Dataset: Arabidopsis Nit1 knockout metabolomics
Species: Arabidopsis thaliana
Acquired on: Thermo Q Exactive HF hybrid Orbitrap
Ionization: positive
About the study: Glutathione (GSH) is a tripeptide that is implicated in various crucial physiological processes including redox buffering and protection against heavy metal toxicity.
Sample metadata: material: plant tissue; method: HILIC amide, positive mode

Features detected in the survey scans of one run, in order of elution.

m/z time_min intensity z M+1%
100.0758 1.62 9.9e6 - -
144.9823 1.64 5.4e7 1 5
186.2218 1.66 9.8e7 1 13
214.2530 1.72 9.4e6 1 16
100.0758 1.78 9.7e6 - -
100.0758 1.80 9.1e6 - -
137.0632 1.90 8.8e6 1 5
100.0758 1.96 9.3e6 - -
239.0916 2.00 2.0e7 1 14
436.1816 2.04 3.0e8 1 21
441.1368 2.04 1.5e7 1 20
464.2129 2.04 1.5e7 1 20
457.1109 2.04 1.2e7 - -
257.1021 2.04 9.8e6 1 13
192.0656 2.10 4.2e7 1 10
141.0039 2.10 2.9e7 1 4
207.1381 2.13 4.4e7 1 14
404.2282 2.13 3.5e7 1 21
225.1487 2.13 2.0e7 1 14
302.1237 2.16 3.1e7 1 13
133.1012 2.16 1.7e7 - -
285.0971 2.16 8.9e6 1 14
237.1123 2.16 2.7e7 1 14
130.1591 2.18 3.2e8 1 9
144.9823 2.18 2.6e7 1 5
298.0971 2.19 2.1e8 1 11
371.2067 2.19 2.8e7 1 20
209.1538 2.19 2.7e7 - -
191.1431 2.20 3.5e7 - -
133.1012 2.20 2.1e7 1 11
137.0962 2.20 1.2e7 1 11
359.1703 2.23 1.1e7 1 18
102.0551 2.23 2.0e7 - -
352.1507 2.28 3.5e7 1 17
369.1184 2.28 2.3e7 1 19
224.0767 2.28 9.5e6 - -
288.1444 2.30 8.6e6 1 13
127.0503 2.34 1.9e7 1 6
103.0577 2.36 1.1e7 1 6
169.1898 2.37 3.4e7 1 7
310.1650 2.38 3.5e8 1 18
251.0915 2.38 9.0e6 1 12
436.1818 2.44 1.2e8 1 20
368.0836 2.44 9.9e6 1 14
239.0916 2.44 9.6e6 1 11
150.1428 2.45 2.2e8 1 8
91.0693 2.45 9.9e6 1 4
375.3301 2.48 1.0e7 1 21
298.0972 2.48 3.3e7 1 12
147.0475 2.49 1.4e8 1 7
165.0582 2.49 1.4e8 1 7
119.0527 2.49 2.3e7 1 4
292.1030 2.54 2.0e7 1 12
180.0868 2.54 1.1e7 1 6
128.1435 2.54 1.1e7 1 7
207.1382 2.55 3.2e7 1 14
404.2283 2.55 3.1e7 1 21
302.1238 2.55 1.9e7 1 13
225.1487 2.55 1.6e7 1 14
102.1278 2.57 3.4e8 1 7
61.0399 2.60 1.2e7 - -
127.0503 2.60 1.1e7 - -
191.1432 2.60 1.0e7 1 14
61.0399 2.64 1.7e7 1 1
81.0336 2.65 1.7e7 1 7
247.1080 2.65 1.3e7 1 16
278.1237 2.67 1.4e8 1 12
369.1183 2.75 9.7e6 - -
354.0678 2.78 9.6e7 1 14
225.0758 2.85 7.6e8 1 12
207.0653 2.85 3.7e8 1 12
291.2360 2.85 1.7e7 1 14
175.0391 2.85 1.1e7 - -
404.1555 2.86 1.1e8 1 19
387.1288 2.86 1.9e7 1 20
425.0847 2.86 1.8e7 1 19
74.0965 2.91 4.1e7 1 5
130.0864 2.95 9.8e6 1 7
81.0336 2.97 9.8e6 - -
147.0951 2.99 1.7e7 1 6
216.1232 2.99 1.2e7 - -
207.1381 3.02 1.4e8 1 14
387.2017 3.02 2.3e7 1 20
404.2282 3.02 1.9e7 1 21
225.1485 3.02 1.2e7 1 14
95.0856 3.02 9.9e6 1 7
135.1169 3.02 8.7e6 1 10
160.0758 3.05 4.6e7 1 11
118.1227 3.06 2.9e7 1 6
104.1069 3.07 3.0e9 - -
113.1635 3.07 5.0e7 1 4
104.1069 3.09 3.9e9 1 0
105.1102 3.09 2.2e8 1 2
270.2025 3.09 2.0e8 1 10
103.0579 3.16 3.5e7 1 2
164.0741 3.23 1.9e7 1 6
354.0680 3.24 3.6e7 1 14
147.0475 3.24 1.4e7 1 5
100.0758 3.24 9.7e6 - -
100.1122 3.24 5.8e7 1 6
240.1444 3.27 2.2e7 1 9
223.1179 3.27 1.1e7 1 10
151.0425 3.29 9.2e6 - -
220.1182 3.32 5.9e8 1 10
355.1028 3.32 2.0e7 1 18
209.1538 3.32 1.8e7 1 13
193.0498 3.32 1.5e7 1 10
225.0759 3.36 4.5e8 1 13
207.0655 3.36 2.2e8 1 12
404.1556 3.36 7.0e7 1 18
425.0849 3.36 2.0e7 1 17
387.1290 3.36 1.3e7 1 16
128.0820 3.37 1.7e7 1 7
104.1071 3.38 2.9e7 - -
215.0933 3.42 1.1e7 1 5
207.1381 3.43 9.2e7 1 14
387.2017 3.43 1.5e7 1 21
404.2283 3.44 2.1e7 1 19
225.1486 3.44 1.5e7 1 14
189.1276 3.44 8.7e6 1 13
138.0551 3.50 2.2e7 1 8
162.0551 3.56 3.3e7 1 9
130.0653 3.56 3.1e7 1 10
159.0442 3.61 1.1e7 - -
355.1027 3.70 2.6e7 1 17
193.0498 3.70 2.0e7 1 10
171.0653 3.70 1.0e7 1 8
184.0606 3.70 8.8e6 1 8
209.1538 3.71 2.1e7 1 13
211.1331 3.71 2.0e7 - -
100.0758 3.91 9.8e6 1 6
289.0557 4.21 1.7e7 1 11
360.1657 4.34 9.5e6 1 18
390.1763 4.37 1.3e7 1 20
289.0921 4.37 1.2e7 1 12
193.0862 4.37 8.7e6 1 11
136.0619 4.38 3.0e7 - -
100.0758 4.45 9.0e6 - -
136.0619 4.46 8.7e7 1 6
162.0762 4.52 1.7e7 1 7
124.0395 4.66 2.1e7 1 7
286.0924 4.67 1.5e7 1 13
254.1237 4.69 1.4e7 1 11
298.1500 4.69 1.3e7 1 13
117.0850 4.73 5.2e8 1 4
236.1140 4.73 4.5e7 1 10
398.1670 4.73 3.0e7 1 17
233.1630 4.73 2.2e7 1 8
104.1070 4.77 5.6e8 - -
118.0884 4.77 1.2e7 - -
268.1043 4.81 3.5e7 1 11
300.1656 4.81 2.6e7 1 13
104.1069 4.84 2.1e9 - -
404.1919 4.86 1.3e7 1 18
104.1069 4.86 2.2e9 - -
579.1713 4.91 2.1e7 1 30
104.1118 4.91 1.2e7 1 11
141.0659 4.96 1.2e7 1 7
222.0983 4.96 2.5e7 1 9
384.1513 4.96 1.7e7 1 17
113.1636 5.01 3.0e7 1 6
236.1140 5.01 5.8e7 1 9
398.1670 5.01 4.0e7 1 18
104.1069 5.02 3.0e9 1 0
105.1102 5.02 1.6e8 1 2
358.0901 5.08 2.4e7 1 12
342.1163 5.08 1.6e7 1 13
193.1259 5.10 1.0e8 1 9
355.1788 5.10 5.2e7 1 16
579.1712 5.10 1.5e7 1 31
112.0758 5.11 1.1e7 1 7
158.0813 5.12 2.1e8 1 8
337.1608 5.12 7.6e7 1 17
320.1343 5.12 3.6e7 1 14
222.0983 5.15 2.8e7 1 9
384.1513 5.16 2.1e7 1 17
105.1104 5.16 1.0e7 - -
423.1799 5.19 1.1e7 1 19
272.1131 5.23 1.4e7 1 12
343.0996 5.23 2.1e7 1 11
254.0847 5.23 9.2e6 1 13
416.1375 5.23 8.6e6 1 21
253.1283 5.25 9.2e6 1 12
399.1223 5.26 1.9e8 1 20
237.0694 5.26 1.0e8 1 12
160.0757 5.26 9.8e7 1 6
130.0652 5.26 4.9e7 1 10
558.2814 5.26 2.6e7 1 32
206.0510 5.26 1.5e7 1 9
496.1060 5.26 1.3e7 1 20
205.0432 5.26 1.0e7 1 6
153.1275 5.26 9.6e6 1 11
479.0792 5.26 9.2e6 1 21
85.1323 5.30 1.6e7 - -
158.0813 5.30 1.0e7 - -
258.0974 5.31 2.7e7 1 12
510.3558 5.32 4.2e7 1 28
208.0826 5.32 1.1e7 1 8
370.1355 5.32 9.0e6 1 13
85.1323 5.34 7.8e7 1 2
